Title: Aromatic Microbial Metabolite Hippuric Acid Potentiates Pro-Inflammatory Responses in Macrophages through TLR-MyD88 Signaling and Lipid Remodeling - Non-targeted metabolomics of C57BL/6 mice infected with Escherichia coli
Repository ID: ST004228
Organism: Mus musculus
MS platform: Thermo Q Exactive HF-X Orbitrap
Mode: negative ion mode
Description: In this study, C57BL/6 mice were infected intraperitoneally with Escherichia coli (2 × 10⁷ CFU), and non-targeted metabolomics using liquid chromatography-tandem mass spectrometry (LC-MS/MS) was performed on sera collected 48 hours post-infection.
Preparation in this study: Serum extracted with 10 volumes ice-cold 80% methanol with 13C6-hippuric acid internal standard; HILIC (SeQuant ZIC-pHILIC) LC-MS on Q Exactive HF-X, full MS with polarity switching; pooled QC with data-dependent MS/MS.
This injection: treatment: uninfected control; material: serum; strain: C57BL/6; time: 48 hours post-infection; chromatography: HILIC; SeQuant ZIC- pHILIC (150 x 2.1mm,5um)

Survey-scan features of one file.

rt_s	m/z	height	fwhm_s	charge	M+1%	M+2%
850	96.970	1.4e6	9	-	-	-
851	143.108	2.3e6	7	-	-	-
852	115.076	2.1e6	18	-	-	-
852	121.029	1.8e6	6	-	-	-
853	129.092	9.5e5	42	-	-	-
854	157.123	2.1e6	9	-	-	-
856	78.959	1.5e6	10	-	-	-
858	87.045	1.5e6	18	-	-	-
859	86.975	1.8e6	8	-	-	-
862	116.928	1.1e6	53	-	-	-
863	121.029	1.6e6	15	-	-	-
863	96.960	4.6e5	15	-	-	-
863	196.895	2.5e5	93	-	-	-
865	101.061	2.2e6	12	-	-	-
865	73.029	1.0e6	16	-	-	-
866	93.034	3.7e6	6	-	-	-
867	196.939	1.5e6	188	-	-	-
867	140.961	7.0e5	15	-	-	-
868	96.960	5.5e5	16	-	-	-
871	91.022	3.7e6	10	-	-	-
871	84.009	3.7e6	15	-	-	-
871	138.020	3.1e6	9	-	-	-
871	143.108	2.4e6	5	-	-	-
872	219.175	3.4e6	40	-	-	-
872	121.029	1.8e6	25	-	-	-
874	115.076	2.1e6	22	-	-	-
874	101.061	2.1e6	15	-	-	-
874	94.991	4.9e5	6	-	-	-
875	87.045	1.5e6	8	-	-	-
875	174.938	2.4e5	46	-	-	-
880	196.939	1.6e6	14	-	-	-
880	78.959	1.2e6	7	-	-	-
880	174.952	7.1e5	24	-	-	-
882	176.961	1.1e6	97	-	-	-
883	121.029	1.8e6	17	-	-	-
883	256.871	3.2e5	93	-	-	-
884	93.035	3.7e6	6	-	-	-
886	702.850	2.9e5	87	-	-	-
887	91.022	3.4e6	6	-	-	-
887	334.849	3.2e5	91	-	-	-
888	143.108	2.3e6	7	-	-	-
888	86.975	1.7e6	14	1	3	-
888	94.990	5.3e5	19	-	-	-
888	572.813	2.6e5	92	-	-	-
889	548.855	5.5e5	92	1	11	-
889	272.888	3.7e5	93	-	-	-
891	174.961	6.3e5	31	-	-	-
892	116.928	9.4e5	19	-	-	-
894	157.123	2.0e6	14	-	-	-
894	96.970	1.4e6	20	-	-	-
894	726.795	1.2e6	85	-	-	-
896	352.859	2.3e5	91	-	-	-
897	138.020	3.3e6	31	-	-	-
897	392.877	2.6e6	94	-	-	-
897	143.108	2.4e6	6	-	-	-
897	115.076	2.0e6	7	-	-	-
897	550.831	7.4e5	86	-	-	-
899	93.035	3.9e6	17	-	-	-
899	73.029	1.1e6	24	-	-	-
902	272.924	1.1e6	88	-	-	-
902	434.833	2.3e5	84	-	-	-
903	526.885	3.8e6	89	-	-	-
903	143.108	2.5e6	16	-	-	-
903	196.939	1.7e6	23	-	-	-
903	96.970	1.3e6	9	-	-	-
903	73.029	1.1e6	5	-	-	-
906	196.939	1.7e6	14	-	-	-
908	91.022	3.9e6	23	1	3	-
908	174.961	6.7e5	50	-	-	-
909	138.020	3.1e6	10	-	-	-
909	101.061	2.1e6	18	-	-	-
909	73.029	1.1e6	10	-	-	-
910	115.076	2.0e6	7	-	-	-
911	121.029	1.9e6	19	-	-	-
913	87.045	1.5e6	20	-	-	-
914	90.971	2.8e5	317	-	-	-
916	116.928	9.4e5	22	-	-	-
916	275.882	7.6e5	91	1	20	-
919	138.020	2.9e6	10	-	-	-
920	115.076	2.1e6	16	-	-	-
921	121.029	1.7e6	9	-	-	-
922	93.035	3.7e6	9	-	-	-
922	216.925	4.4e5	190	-	-	-
926	73.029	9.8e5	10	-	-	-
927	101.061	2.0e6	10	-	-	-
927	121.029	1.7e6	11	-	-	-
927	87.045	1.6e6	11	-	-	-
927	89.024	6.9e5	74	-	-	-
928	174.952	5.5e5	30	-	-	-
929	157.123	2.0e6	18	-	-	-
930	96.970	1.2e6	17	-	-	-
931	116.928	8.8e5	9	-	-	-
933	73.029	1.0e6	11	-	-	-
934	91.022	3.6e6	52	-	-	-
934	84.009	3.3e6	68	-	-	-
934	101.061	2.0e6	74	-	-	-
935	234.936	6.5e5	232	-	-	-
935	374.879	6.5e5	95	-	-	-
937	93.035	3.9e6	50	-	-	-
937	78.959	1.3e6	14	-	-	-
938	196.939	3.4e6	22	-	-	-
939	121.029	1.9e6	56	-	-	-
939	548.867	1.6e6	92	1	5	4
939	94.993	2.5e5	17	-	-	-
940	372.903	2.5e6	44	1	2	3
940	234.923	2.2e6	25	-	-	-
940	330.911	3.2e5	155	-	-	-
940	394.873	3.1e5	67	-	-	-
940	414.859	2.4e5	96	-	-	-
942	219.175	3.6e6	35	-	-	-
942	87.045	1.5e6	9	-	-	-
942	218.921	1.1e6	5	-	-	-
942	570.849	1.0e6	7	-	-	-
943	100.986	2.4e6	5	-	-	-
943	394.885	2.0e6	7	-	-	-
943	144.975	1.3e6	5	-	-	-
943	96.970	1.2e6	25	-	-	-
943	194.906	1.1e6	101	-	-	-
943	592.831	7.8e5	6	-	-	-
943	614.813	5.8e5	6	-	-	-
943	174.953	4.4e5	6	-	-	-
944	416.867	2.1e6	6	-	-	-
944	438.849	1.2e6	7	-	-	-
944	122.968	7.3e5	5	-	-	-
944	636.796	5.5e5	5	-	-	-
944	427.858	4.0e5	6	-	-	-
945	166.957	1.0e6	5	-	-	-
945	460.831	7.6e5	6	-	-	-
945	359.872	3.6e5	6	-	-	-
945	478.841	2.4e5	7	-	-	-
945	544.814	2.3e5	7	-	-	-
946	162.960	2.7e6	5	-	-	-
946	116.928	1.2e6	14	-	-	-
946	80.012	6.4e5	5	-	-	-
946	335.876	6.2e5	7	-	-	-
946	403.849	4.5e5	5	-	-	-
946	392.858	4.5e5	6	-	-	-
946	291.899	3.9e5	6	-	-	-
946	456.831	3.4e5	6	-	-	-
946	566.795	3.0e5	6	-	-	-
946	482.813	2.7e5	5	-	-	-
946	471.822	2.7e5	6	-	-	-
946	414.840	2.5e5	6	-	-	-
946	412.854	2.4e5	5	-	-	-
947	399.849	1.0e6	6	-	-	-
947	346.867	8.6e5	7	-	-	-
947	388.858	6.8e5	7	-	-	-
947	467.822	4.6e5	6	-	-	-
947	478.813	4.3e5	5	-	-	-
947	531.795	3.6e5	6	-	-	-
947	366.863	3.2e5	7	-	-	-
947	520.805	2.9e5	6	-	-	-
947	584.778	2.5e5	6	-	-	-
947	637.760	2.3e5	6	-	-	-
948	86.975	1.8e6	8	-	-	-
948	452.832	8.8e5	7	-	-	-
948	505.814	7.9e5	7	-	-	-
948	419.846	7.7e5	6	-	-	-
948	472.828	7.3e5	7	-	-	-
948	525.810	6.7e5	7	-	-	-
948	611.778	4.7e5	7	-	-	-
948	600.788	3.2e5	7	-	-	-
948	172.958	2.4e5	11	-	-	-
950	140.978	1.7e6	5	-	-	-
950	73.029	9.7e5	47	-	-	-
950	78.959	8.7e5	5	-	-	-
950	664.761	5.8e5	6	-	-	-
950	631.775	4.2e5	6	-	-	-
950	770.726	3.4e5	7	-	-	-
950	717.743	2.8e5	6	-	-	-
951	138.020	2.9e6	36	-	-	-
951	143.108	2.5e6	76	-	-	-
951	87.045	1.4e6	35	-	-	-
951	145.983	1.2e6	3	-	-	-
951	612.118	2.4e5	6	-	-	-
952	86.975	1.9e6	3	-	-	-
952	105.936	4.8e5	178	-	-	-
952	647.440	2.8e5	7	-	-	-
953	78.959	9.2e5	4	-	-	-
953	162.956	4.1e5	6	-	-	-
953	749.414	3.2e5	17	-	-	-
953	771.406	2.8e5	6	-	-	-
953	842.048	2.4e5	6	-	-	-
954	218.921	3.9e6	34	-	-	-
954	236.931	1.8e6	34	-	-	-
954	665.441	6.5e5	8	-	-	-
955	678.771	3.4e5	11	-	-	-
956	188.933	8.5e5	13	-	-	-
956	714.093	4.2e5	10	-	-	-
956	267.903	3.0e5	4	-	-	-
957	280.921	9.9e5	34	-	-	-
957	302.903	6.5e5	22	-	-	-
957	100.984	6.0e5	7	-	-	-
957	167.991	4.9e5	26	-	-	-
957	188.946	3.5e5	8	-	-	-
957	122.977	3.3e5	25	-	-	-
957	185.976	3.1e5	21	-	-	-
959	86.975	2.1e6	15	-	-	-
959	298.905	1.8e6	28	-	-	-
959	166.953	6.2e5	20	-	-	-
959	280.895	3.9e5	26	-	-	-
960	430.849	3.1e6	23	-	-	-
960	558.796	8.3e5	19	-	-	-
961	393.864	4.4e6	19	-	-	-
961	188.943	7.6e5	21	-	-	-
961	162.944	4.9e5	22	-	-	-
961	228.961	3.7e5	20	-	-	-
961	122.978	3.5e5	17	-	-	-
961	100.993	3.3e5	12	-	-	-
961	447.348	3.2e5	9	-	-	-
961	850.709	3.0e5	8	-	-	-
962	189.943	3.4e6	21	-	-	-
962	470.842	2.2e6	22	-	-	-
962	228.927	1.8e6	16	-	-	-
962	877.709	1.2e6	13	-	-	-
962	101.989	1.1e6	22	-	-	-
962	767.415	1.0e6	15	-	-	-
962	102.990	8.1e5	27	-	-	-
962	908.708	7.6e5	18	-	-	-
962	744.744	6.7e5	17	-	-	-
962	100.984	6.3e5	17	-	-	-
962	772.747	5.8e5	11	-	-	-
962	188.960	4.3e5	21	-	-	-
962	736.083	3.9e5	13	-	-	-
962	334.846	3.1e5	20	-	-	-
962	297.915	3.0e5	12	-	-	-
962	579.824	3.0e5	9	-	-	-
962	440.843	2.9e5	8	-	-	-
962	162.972	2.3e5	13	-	-	-
963	373.867	4.4e6	19	1	7	-
963	364.877	3.4e6	26	-	-	-
963	402.872	3.3e6	16	-	-	-
963	580.313	1.9e6	13	-	-	-
963	320.885	1.9e6	20	-	-	-
963	228.938	1.5e6	21	1	18	-
963	844.722	1.3e6	12	-	-	-
963	190.955	1.3e6	19	-	-	-
963	294.893	1.2e6	15	-	-	-
963	334.884	1.0e6	17	-	-	-
963	897.705	7.9e5	15	-	-	-
963	68.090	7.4e5	15	-	-	-
963	374.369	6.2e5	7	2	52	-
963	185.971	6.2e5	19	-	-	-
963	797.726	5.5e5	11	-	-	-
963	427.351	5.2e5	16	-	-	-
963	758.754	5.1e5	17	-	-	-
963	655.291	4.8e5	17	-	-	-
963	402.884	4.7e5	19	-	-	-
963	84.991	4.6e5	26	-	-	-
963	630.118	4.6e5	17	-	-	-
963	110.217	4.5e5	16	-	-	-
963	164.978	4.2e5	21	-	-	-
963	227.926	3.8e5	6	-	-	-
963	485.854	3.6e5	18	-	-	-
963	186.972	3.4e5	27	-	-	-
963	817.399	2.9e5	12	-	-	-
963	163.567	2.9e5	12	-	-	-
963	162.356	2.8e5	8	-	-	-
963	91.638	2.3e5	12	-	-	-
964	526.829	4.6e6	13	-	-	-
964	356.904	4.6e6	18	1	9	-
964	426.850	4.0e6	19	-	-	-
964	378.886	3.4e6	18	-	-	-
964	190.944	1.9e6	21	-	-	-
964	250.940	1.9e6	19	-	-	-
964	162.965	1.3e6	16	-	-	-
964	400.852	1.3e6	15	-	-	-
964	188.934	1.2e6	13	-	-	-
964	389.877	1.0e6	18	-	-	-
964	508.837	1.0e6	17	-	-	-
964	739.260	9.9e5	8	2	76	-
964	658.775	8.2e5	16	-	-	-
964	462.869	6.8e5	13	-	-	-
964	760.753	6.5e5	10	-	-	-
964	764.738	6.1e5	12	-	-	-
964	661.450	5.6e5	11	-	-	-
964	707.771	5.3e5	10	-	-	-
964	627.788	5.1e5	18	-	-	-
964	873.380	5.0e5	16	-	-	-
964	719.097	4.6e5	13	-	-	-
964	864.719	4.5e5	12	-	-	-
964	684.109	4.3e5	11	-	-	-
964	468.855	3.7e5	18	-	-	-
964	507.334	3.6e5	7	-	-	-
964	153.202	3.6e5	12	-	-	-
964	408.867	3.1e5	13	-	-	-
964	400.932	3.0e5	19	-	-	-
964	228.952	2.9e5	22	-	-	-
964	163.994	2.4e5	21	-	-	-
965	771.744	3.4e6	13	-	-	-
965	340.881	3.4e6	19	-	-	-
965	560.316	2.4e6	11	2	46	-
965	791.741	2.4e6	15	-	-	-
965	652.790	1.4e6	15	-	-	-
965	732.092	1.2e6	13	-	-	-
965	601.806	1.2e6	10	-	-	-
965	605.793	1.1e6	17	-	-	-
965	696.771	1.1e6	11	-	-	-
965	789.405	9.7e5	11	-	-	-
965	711.758	8.8e5	11	-	-	-
965	642.779	8.2e5	20	-	-	-
965	162.976	6.3e5	22	-	-	-
965	241.922	5.9e5	8	-	-	-
965	204.971	5.8e5	21	-	-	-
965	473.847	5.7e5	12	-	-	-
965	970.682	5.6e5	11	-	-	-
965	100.002	4.9e5	17	-	-	-
965	207.953	4.6e5	19	-	-	-
965	257.922	4.3e5	11	-	-	-
965	621.816	4.3e5	12	-	-	-
965	486.855	4.0e5	10	-	-	-
965	643.449	3.9e5	10	-	-	-
965	180.926	3.1e5	13	-	-	-
966	295.405	3.0e6	17	-	-	-
966	654.789	2.6e6	13	-	-	-
966	124.001	2.2e6	27	-	-	-
966	536.814	2.0e6	22	-	-	-
966	246.942	1.8e6	19	-	-	-
966	100.218	1.7e6	17	-	-	-
966	754.084	1.7e6	11	-	-	-
966	420.865	1.7e6	11	-	-	-
966	521.823	1.6e6	17	-	-	-
966	100.219	1.5e6	17	-	-	-
966	83.725	1.4e6	18	-	-	-
966	666.281	1.4e6	16	2	60	-
966	73.727	1.3e6	18	-	-	-
966	686.277	1.3e6	11	2	77	-
966	83.726	1.2e6	18	-	-	-
966	691.761	9.4e5	17	-	-	-
966	802.738	8.8e5	16	-	-	-
966	772.246	8.6e5	9	-	-	-
966	86.972	7.7e5	16	-	-	-
966	91.972	6.7e5	16	-	-	-
966	150.962	6.7e5	21	-	-	-
966	754.417	6.5e5	7	-	-	-
966	431.868	5.7e5	16	-	-	-
966	91.972	5.4e5	16	-	-	-
966	126.709	3.6e5	17	-	-	-
966	122.956	3.6e5	23	-	-	-
966	526.840	3.2e5	12	-	-	-
966	784.736	2.9e5	12	-	-	-
966	866.717	2.6e5	8	-	-	-
967	738.758	4.1e6	16	-	-	-
967	930.692	3.9e6	13	1	12	-
967	479.832	3.0e6	17	-	-	-
967	324.885	2.9e6	27	-	-	-
967	683.440	2.7e6	12	-	-	-
967	613.299	2.0e6	13	-	-	-
967	73.727	1.5e6	19	-	-	-
967	638.779	1.4e6	17	-	-	-
967	633.295	1.3e6	12	2	57	-
967	719.263	1.2e6	11	2	71	-
967	454.352	1.1e6	13	2	58	-
967	590.815	1.1e6	13	-	-	-
967	303.909	9.2e5	16	-	-	-
967	860.049	8.9e5	9	-	-	-
967	648.119	8.3e5	13	-	-	-
967	296.919	8.3e5	18	-	-	-
967	792.243	7.3e5	10	-	-	-
967	700.761	7.2e5	15	-	-	-
967	86.973	6.7e5	16	-	-	-
967	68.091	6.1e5	13	-	-	-
967	568.833	5.8e5	16	-	-	-
967	234.917	5.6e5	18	-	-	-
967	468.840	5.6e5	17	-	-	-
967	67.232	5.5e5	19	-	-	-
967	110.216	5.0e5	17	-	-	-
967	537.833	4.7e5	6	-	-	-
967	82.974	4.6e5	13	-	-	-
967	825.228	4.3e5	6	-	-	-
967	363.886	3.9e5	19	-	-	-
967	153.201	3.7e5	15	-	-	-
967	126.711	3.6e5	15	-	-	-
967	362.876	3.4e5	6	-	-	-
967	714.093	2.7e5	9	-	-	-
967	480.334	2.3e5	9	-	-	-
969	188.934	1.4e6	15	-	-	-
969	294.894	1.3e6	16	-	-	-
969	287.899	1.3e6	21	-	-	-
969	294.896	1.1e6	12	-	-	-
969	499.828	1.1e6	16	-	-	-
969	256.927	1.0e6	20	-	-	-
969	270.942	7.6e5	18	-	-	-
969	342.895	6.9e5	26	-	-	-
969	310.935	5.1e5	18	-	-	-
969	416.899	4.9e5	18	-	-	-
969	664.760	4.6e5	17	-	-	-
969	208.954	3.4e5	9	-	-	-
969	294.944	3.2e5	19	-	-	-
969	334.946	3.1e5	18	-	-	-
970	585.796	1.5e6	19	-	-	-
970	552.811	1.3e6	17	-	-	-
970	532.814	1.2e6	6	-	-	-
970	334.886	1.1e6	8	-	-	-
970	362.891	8.3e5	19	-	-	-
970	527.331	6.6e5	13	2	82	-
970	315.402	6.3e5	15	-	-	-
970	334.922	5.9e5	12	-	-	-
970	67.232	5.9e5	19	-	-	-
970	315.902	5.3e5	13	-	-	-
